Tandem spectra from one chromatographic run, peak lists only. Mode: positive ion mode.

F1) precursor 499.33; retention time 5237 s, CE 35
very strong (70-100%): 337.29, 481.29
strong (30-70%): 445.32, 463.35
medium (10-30%): 263.30, 353.34, 371.23, 389.32
weak (0-10%): 245.25, 261.20, 305.31, 307.19, 311.33, 317.21, 319.27, 335.32, 343.20, 427.41

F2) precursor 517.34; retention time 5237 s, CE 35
very strong (70-100%): 500.40
strong (30-70%): 184.11, 459.26, 487.08
medium (10-30%): 313.80, 344.28, 431.12, 432.69, 456.49, 469.53, 472.23, 482.84, 503.56
weak (0-10%): 253.36, 325.28, 356.05, 428.26, 487.77

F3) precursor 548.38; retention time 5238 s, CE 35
very strong (70-100%): 263.23, 337.29, 355.13
strong (30-70%): 245.23
medium (10-30%): 530.26
weak (0-10%): 175.16, 280.93, 499.22, 531.23

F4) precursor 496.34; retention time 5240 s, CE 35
very strong (70-100%): 184.01
strong (30-70%): 478.29

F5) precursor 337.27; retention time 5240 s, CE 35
very strong (70-100%): 245.20, 263.23
strong (30-70%): 319.28
medium (10-30%): 109.02, 121.01, 122.98, 132.87, 135.04, 137.04, 149.04, 161.08, 163.08, 175.08, 189.17, 261.17
weak (0-10%): 106.96, 118.97, 151.03

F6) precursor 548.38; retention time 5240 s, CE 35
very strong (70-100%): 245.19, 263.13, 337.32, 355.12
weak (0-10%): 174.93, 265.31, 296.30, 354.51, 463.38, 499.26

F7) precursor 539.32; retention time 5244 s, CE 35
very strong (70-100%): 377.19, 447.51, 521.49
strong (30-70%): 185.02, 429.37
medium (10-30%): 259.06, 281.20, 341.24, 387.42, 421.19, 435.33, 465.42, 473.52, 481.30, 483.30, 485.44, 520.88
weak (0-10%): 379.56

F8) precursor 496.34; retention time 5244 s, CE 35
very strong (70-100%): 184.02
strong (30-70%): 478.34

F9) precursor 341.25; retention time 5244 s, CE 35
very strong (70-100%): 323.21
weak (0-10%): 134.99, 247.23, 305.28

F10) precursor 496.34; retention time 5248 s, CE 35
very strong (70-100%): 183.97
strong (30-70%): 478.32

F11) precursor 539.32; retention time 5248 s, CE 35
very strong (70-100%): 377.32, 521.50
strong (30-70%): 447.29
medium (10-30%): 184.79, 259.07, 363.35, 429.60, 485.08, 516.32, 520.84
weak (0-10%): 282.40, 309.03, 321.15, 378.36, 465.35, 479.33, 485.73, 509.63

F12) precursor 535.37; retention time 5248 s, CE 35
very strong (70-100%): 356.07, 517.20
strong (30-70%): 355.34, 500.23
medium (10-30%): 196.90, 282.11, 285.23, 338.46, 340.61, 343.34, 381.25, 387.28, 419.33, 448.30, 473.37, 475.52, 499.05, 518.39

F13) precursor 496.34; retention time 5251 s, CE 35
very strong (70-100%): 183.96, 479.28
medium (10-30%): 185.04

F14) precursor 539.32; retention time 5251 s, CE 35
very strong (70-100%): 377.35, 521.27
strong (30-70%): 185.06, 259.06, 447.34, 485.47
medium (10-30%): 295.27, 378.33, 399.29, 407.55, 465.19, 479.59, 507.04, 511.32
weak (0-10%): 209.05, 250.94, 363.23, 433.29

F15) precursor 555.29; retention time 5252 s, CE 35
very strong (70-100%): 537.28
strong (30-70%): 481.44, 513.95, 536.52
medium (10-30%): 272.82, 341.48, 388.26, 395.39, 425.35, 427.47, 441.19, 487.20, 494.59, 497.49, 499.69, 511.33, 519.44, 521.49

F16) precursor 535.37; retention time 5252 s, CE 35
very strong (70-100%): 355.30, 475.69, 516.80, 517.51
strong (30-70%): 246.36, 356.30, 363.09, 461.28, 490.40
medium (10-30%): 263.03, 271.08, 313.17, 431.50, 435.31, 477.17, 500.42, 501.23, 518.25

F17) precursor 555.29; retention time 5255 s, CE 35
very strong (70-100%): 369.22, 519.59, 537.13
strong (30-70%): 270.32, 311.07, 327.21, 357.56, 415.28, 425.96, 444.25, 464.66, 497.10, 505.35, 506.28, 511.72, 518.82, 520.20, 537.82

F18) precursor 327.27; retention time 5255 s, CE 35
very strong (70-100%): 310.20
weak (0-10%): 228.11, 250.16, 282.35, 297.29

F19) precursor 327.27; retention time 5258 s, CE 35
very strong (70-100%): 310.14
weak (0-10%): 250.17, 282.11, 292.24

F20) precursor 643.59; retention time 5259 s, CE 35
very strong (70-100%): 625.27
strong (30-70%): 445.98, 558.28, 607.00, 641.26
medium (10-30%): 178.95, 182.29, 239.93, 333.15, 336.35, 477.70, 490.21, 506.00, 569.81, 585.27, 589.05, 599.07, 626.16

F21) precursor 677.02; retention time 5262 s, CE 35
very strong (70-100%): 658.40
strong (30-70%): 221.19, 326.16, 362.08, 573.14, 634.07, 640.80, 659.52
medium (10-30%): 331.14, 389.27, 391.19, 474.43, 505.59, 533.76, 563.43, 591.01, 607.24, 622.56

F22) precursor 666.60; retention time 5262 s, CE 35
very strong (70-100%): 648.15
strong (30-70%): 295.24, 312.97, 553.34, 554.52, 607.29
medium (10-30%): 302.80, 400.11, 427.02, 450.92, 454.06, 496.45, 518.00, 581.10, 606.18, 628.43, 630.78, 648.79

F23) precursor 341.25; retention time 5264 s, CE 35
very strong (70-100%): 323.22
weak (0-10%): 120.96, 135.05, 172.96, 247.22, 305.17

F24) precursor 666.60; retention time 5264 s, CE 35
very strong (70-100%): 648.32
strong (30-70%): 603.38, 643.22, 656.96
medium (10-30%): 223.19, 230.09, 313.92, 364.37, 367.06, 436.40, 486.96, 549.54, 554.33, 565.28, 580.60, 610.38, 613.49, 630.05

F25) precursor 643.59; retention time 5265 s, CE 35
very strong (70-100%): 335.37, 625.34
strong (30-70%): 503.30, 569.37, 607.35
medium (10-30%): 307.40, 330.95, 336.49, 363.20, 483.41, 500.56, 555.52, 576.10, 579.66, 590.29, 594.18, 597.50, 626.13

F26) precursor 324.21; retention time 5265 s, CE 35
very strong (70-100%): 268.12

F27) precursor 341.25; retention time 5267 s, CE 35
very strong (70-100%): 323.22
weak (0-10%): 135.01, 247.23, 305.23

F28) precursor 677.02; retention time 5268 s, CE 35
very strong (70-100%): 635.63
strong (30-70%): 208.99, 250.91, 320.09, 348.79, 423.37, 449.25, 501.57, 511.31, 525.56, 549.25, 589.31, 601.22, 602.10, 624.80, 658.71, 659.62, 669.06

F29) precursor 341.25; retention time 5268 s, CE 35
very strong (70-100%): 325.22
weak (0-10%): 307.28

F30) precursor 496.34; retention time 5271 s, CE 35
very strong (70-100%): 183.94
strong (30-70%): 478.33

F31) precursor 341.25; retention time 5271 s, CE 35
very strong (70-100%): 323.21
weak (0-10%): 120.92, 135.07, 247.20, 299.26, 305.23

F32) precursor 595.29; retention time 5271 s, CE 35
very strong (70-100%): 577.35
strong (30-70%): 459.03, 558.97
medium (10-30%): 207.18, 305.26, 314.86, 349.49, 357.06, 380.63, 423.88, 480.81, 499.91, 533.33, 536.36, 549.01, 563.38, 576.61, 578.71

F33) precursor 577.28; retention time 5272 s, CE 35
very strong (70-100%): 335.28, 558.89
strong (30-70%): 559.51
medium (10-30%): 243.19, 246.12, 317.06, 353.20, 402.08, 414.97, 463.15, 489.99, 530.98
weak (0-10%): 263.08, 337.46, 447.45, 521.52, 540.77, 547.17

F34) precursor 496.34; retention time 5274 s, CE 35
very strong (70-100%): 183.98
strong (30-70%): 478.41

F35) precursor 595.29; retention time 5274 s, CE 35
very strong (70-100%): 335.36, 459.02, 577.28
strong (30-70%): 491.22, 497.23, 548.73
medium (10-30%): 199.95, 282.90, 312.09, 378.95, 481.22, 493.47, 521.36, 525.12, 549.35, 572.24, 576.63, 578.46

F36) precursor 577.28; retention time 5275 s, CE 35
very strong (70-100%): 335.14, 559.04
strong (30-70%): 317.17
medium (10-30%): 415.40, 531.22
weak (0-10%): 173.03, 230.09, 243.13, 261.07, 264.06, 337.18, 423.84, 434.03, 496.42, 517.36, 540.82, 541.42, 559.83

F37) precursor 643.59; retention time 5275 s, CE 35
very strong (70-100%): 625.26
strong (30-70%): 399.25, 503.12, 553.53, 607.25
medium (10-30%): 238.31, 333.64, 335.18, 355.13, 411.17, 415.37, 418.09, 431.43, 473.56, 522.41, 551.39, 583.39, 590.27

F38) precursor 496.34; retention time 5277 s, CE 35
very strong (70-100%): 183.95
strong (30-70%): 478.32

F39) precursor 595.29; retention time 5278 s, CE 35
very strong (70-100%): 577.26
strong (30-70%): 299.14, 335.29, 459.31, 493.30, 535.08, 535.98, 559.11
medium (10-30%): 226.26, 282.81, 307.16, 337.13, 504.56, 548.71, 549.50, 563.28, 575.68, 576.53

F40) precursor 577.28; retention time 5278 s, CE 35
very strong (70-100%): 335.29, 559.24
strong (30-70%): 558.61
medium (10-30%): 243.41, 317.18
weak (0-10%): 171.28, 219.26, 234.95, 261.34, 271.19, 293.01, 299.20, 415.22, 423.48, 503.42, 531.46, 533.08, 541.52

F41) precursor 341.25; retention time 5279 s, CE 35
very strong (70-100%): 325.18
weak (0-10%): 301.17, 307.23

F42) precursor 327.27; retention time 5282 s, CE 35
very strong (70-100%): 310.18
weak (0-10%): 213.94, 250.24, 282.10

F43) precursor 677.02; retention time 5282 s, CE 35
very strong (70-100%): 658.40
strong (30-70%): 269.44, 299.12, 324.46, 425.22, 469.48, 534.56, 535.30, 573.34, 587.50, 616.51, 619.76, 629.96, 636.34, 640.44, 645.52, 654.85, 659.38

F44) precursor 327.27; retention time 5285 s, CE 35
very strong (70-100%): 310.16
medium (10-30%): 282.10
weak (0-10%): 214.07, 250.29, 292.35

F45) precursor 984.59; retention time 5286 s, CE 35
very strong (70-100%): 353.01, 911.88, 929.99
strong (30-70%): 682.17, 898.52, 965.68
medium (10-30%): 728.20

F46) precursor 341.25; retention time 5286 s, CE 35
very strong (70-100%): 325.26
weak (0-10%): 307.30

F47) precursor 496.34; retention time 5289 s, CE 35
very strong (70-100%): 183.98, 479.35
medium (10-30%): 185.03

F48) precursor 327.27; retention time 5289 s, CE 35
very strong (70-100%): 310.15
weak (0-10%): 228.12, 250.14, 282.22

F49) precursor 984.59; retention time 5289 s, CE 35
very strong (70-100%): 966.43
strong (30-70%): 948.40
medium (10-30%): 336.91, 463.56, 564.34, 587.45, 713.35, 882.14, 922.58, 957.10
weak (0-10%): 940.41

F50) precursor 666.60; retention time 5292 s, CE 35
very strong (70-100%): 610.27, 648.09
strong (30-70%): 649.29
medium (10-30%): 282.40, 309.26, 318.52, 388.89, 423.61, 426.05, 462.37, 485.22, 488.39, 494.58, 550.63, 591.23, 592.00, 617.58, 625.10

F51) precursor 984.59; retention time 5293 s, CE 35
very strong (70-100%): 822.77, 926.59, 965.59
strong (30-70%): 452.33, 456.07, 948.30
medium (10-30%): 504.85, 811.68

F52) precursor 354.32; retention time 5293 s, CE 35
very strong (70-100%): 313.19
strong (30-70%): 330.96
medium (10-30%): 336.24
weak (0-10%): 295.17

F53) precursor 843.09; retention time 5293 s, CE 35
very strong (70-100%): 533.49, 625.18, 727.38, 799.01, 807.18, 824.38
strong (30-70%): 243.09, 245.14, 409.06, 535.21, 595.61, 609.93, 634.10, 679.55, 743.47, 744.73, 745.33, 779.30

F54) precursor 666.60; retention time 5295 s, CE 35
very strong (70-100%): 610.39, 647.96, 649.00
strong (30-70%): 309.21, 336.24, 446.40, 454.87, 494.83, 504.35, 514.88, 553.29, 609.47, 634.34
medium (10-30%): 534.38, 561.08, 578.17, 597.11, 612.14

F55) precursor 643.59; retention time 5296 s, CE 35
very strong (70-100%): 625.41
strong (30-70%): 557.46, 577.84
medium (10-30%): 181.02, 304.10, 307.30, 312.39, 371.83, 447.52, 485.21, 506.28, 529.81, 533.53, 558.57, 567.20, 569.21, 607.82, 643.84

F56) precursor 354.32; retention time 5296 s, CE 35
very strong (70-100%): 313.17
strong (30-70%): 331.05
weak (0-10%): 295.36, 336.30

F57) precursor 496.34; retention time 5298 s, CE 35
very strong (70-100%): 184.03
strong (30-70%): 478.33

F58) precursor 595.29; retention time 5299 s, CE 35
very strong (70-100%): 577.17
strong (30-70%): 313.02, 335.26, 395.29, 415.37, 546.05, 559.12
medium (10-30%): 177.04, 243.22, 251.03, 261.25, 301.06, 437.83, 447.25, 507.44, 521.20, 537.07, 561.45

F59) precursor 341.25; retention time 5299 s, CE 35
very strong (70-100%): 323.23
weak (0-10%): 120.88, 135.05, 247.18, 299.17

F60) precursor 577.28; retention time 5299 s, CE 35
very strong (70-100%): 335.21, 559.20
medium (10-30%): 243.24, 261.18, 317.24
weak (0-10%): 298.46, 415.20, 422.97, 505.18, 533.17

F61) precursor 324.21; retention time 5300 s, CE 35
very strong (70-100%): 268.13

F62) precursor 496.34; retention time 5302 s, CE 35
very strong (70-100%): 183.94
strong (30-70%): 478.42

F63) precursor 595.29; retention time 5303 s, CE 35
very strong (70-100%): 577.17
medium (10-30%): 335.28, 365.05, 498.32, 559.18, 578.53
weak (0-10%): 234.93, 299.19, 323.14, 351.07, 407.26, 421.15, 477.44, 535.25, 540.48, 549.72, 563.02, 564.69

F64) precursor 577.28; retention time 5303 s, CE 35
very strong (70-100%): 335.25, 559.24
medium (10-30%): 243.14, 261.07, 317.18, 415.19, 558.43

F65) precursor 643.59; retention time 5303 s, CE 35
very strong (70-100%): 625.16
strong (30-70%): 335.34, 607.65
medium (10-30%): 322.29, 361.21, 383.43, 385.87, 389.24, 393.31, 471.26, 513.16, 515.30, 544.50, 556.91, 568.43, 576.19, 582.97
weak (0-10%): 558.02

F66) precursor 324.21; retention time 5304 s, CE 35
very strong (70-100%): 268.09

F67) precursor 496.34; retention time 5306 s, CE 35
very strong (70-100%): 184.00
strong (30-70%): 478.35

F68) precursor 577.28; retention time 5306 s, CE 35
very strong (70-100%): 335.21, 559.20
medium (10-30%): 243.10, 261.11, 317.17, 415.24
weak (0-10%): 239.17, 299.19, 385.51, 413.48, 517.18, 523.25, 527.53

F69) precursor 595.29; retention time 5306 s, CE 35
very strong (70-100%): 577.32
medium (10-30%): 315.06, 335.11, 423.29, 427.06, 521.23, 552.67, 558.80
weak (0-10%): 205.06, 235.19, 350.88, 377.64, 451.59, 461.23, 488.85, 506.64, 534.94, 549.47

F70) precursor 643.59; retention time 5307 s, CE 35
very strong (70-100%): 625.28
medium (10-30%): 196.72, 235.21, 261.16, 290.90, 335.46, 351.38, 356.25, 361.10, 441.58, 447.28, 476.77, 501.27, 556.26, 593.97
weak (0-10%): 487.20, 497.13, 606.75

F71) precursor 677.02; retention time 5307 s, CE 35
very strong (70-100%): 637.73, 658.56
strong (30-70%): 322.70, 341.40, 385.40, 395.35, 397.19, 400.37, 446.37, 473.22, 489.32, 547.23, 603.19, 617.40, 631.25, 641.31, 644.36, 646.32

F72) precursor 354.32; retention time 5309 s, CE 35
very strong (70-100%): 313.21
strong (30-70%): 331.07
medium (10-30%): 336.22

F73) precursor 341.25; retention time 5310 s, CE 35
very strong (70-100%): 325.19
weak (0-10%): 307.17

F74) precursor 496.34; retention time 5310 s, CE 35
very strong (70-100%): 184.01
strong (30-70%): 185.06, 479.35
weak (0-10%): 441.25, 488.45

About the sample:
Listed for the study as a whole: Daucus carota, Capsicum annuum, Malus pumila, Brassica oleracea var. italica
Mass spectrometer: LTQ-FT (Thermo Fisher Scientific)
Run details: isolate: KDRI2022_SE62_KP014; tissue: fruit; organism: Cucurbita maxima
Data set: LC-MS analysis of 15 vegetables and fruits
